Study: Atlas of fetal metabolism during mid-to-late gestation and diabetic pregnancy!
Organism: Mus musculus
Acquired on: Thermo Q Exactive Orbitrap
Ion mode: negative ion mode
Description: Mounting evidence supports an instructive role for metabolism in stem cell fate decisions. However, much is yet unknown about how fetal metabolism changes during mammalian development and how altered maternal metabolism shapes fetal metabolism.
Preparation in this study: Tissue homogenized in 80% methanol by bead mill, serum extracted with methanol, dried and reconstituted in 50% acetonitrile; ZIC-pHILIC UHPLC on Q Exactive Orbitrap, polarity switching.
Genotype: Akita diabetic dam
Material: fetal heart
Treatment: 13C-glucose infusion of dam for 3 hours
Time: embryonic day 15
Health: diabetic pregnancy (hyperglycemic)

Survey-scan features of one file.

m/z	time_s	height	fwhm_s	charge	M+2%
244.0168	486	4.1e4	22	-	-
308.0619	486	3.5e4	22	-	-
130.0862	486	3.5e4	206	-	-
453.0959	486	3.0e4	15	-	-
637.1913	486	2.9e4	12	-	-
297.0394	486	2.3e4	18	-	-
91.0387	486	1.8e4	28	-	-
152.0106	489	2.3e5	22	-	-
147.0421	489	2.1e5	18	-	-
146.0210	489	2.1e5	18	-	-
103.0581	489	2.1e5	18	-	-
476.1640	489	2.0e5	15	-	-
146.0366	489	1.5e5	25	-	-
168.0419	489	1.5e5	22	-	-
146.0524	489	1.5e5	22	-	-
475.1455	489	1.5e5	22	-	-
200.0684	489	1.4e5	18	-	-
258.0382	489	1.3e5	15	-	-
427.1245	489	1.2e5	15	-	-
146.0343	489	1.1e5	22	-	-
799.2448	489	1.0e5	12	-	-
652.1920	489	1.0e5	15	-	-
280.0353	489	1.0e5	15	-	-
95.9605	489	9.8e4	22	-	-
146.0702	489	9.6e4	12	-	-
638.1601	489	9.0e4	18	1	-
498.1469	489	8.8e4	18	-	-
351.0933	489	8.5e4	18	-	-
228.0637	489	7.5e4	22	-	-
423.0295	489	7.5e4	22	-	-
146.0542	489	7.1e4	18	-	-
98.9725	489	5.4e4	19	-	-
144.0654	489	5.4e4	37	-	-
96.9785	489	5.3e4	22	-	-
96.9715	489	5.2e4	15	-	-
104.0614	489	5.0e4	18	-	-
397.1291	489	5.0e4	25	-	-
226.0479	489	4.6e4	15	-	-
247.0931	489	4.3e4	28	-	-
154.0262	489	4.0e4	15	-	-
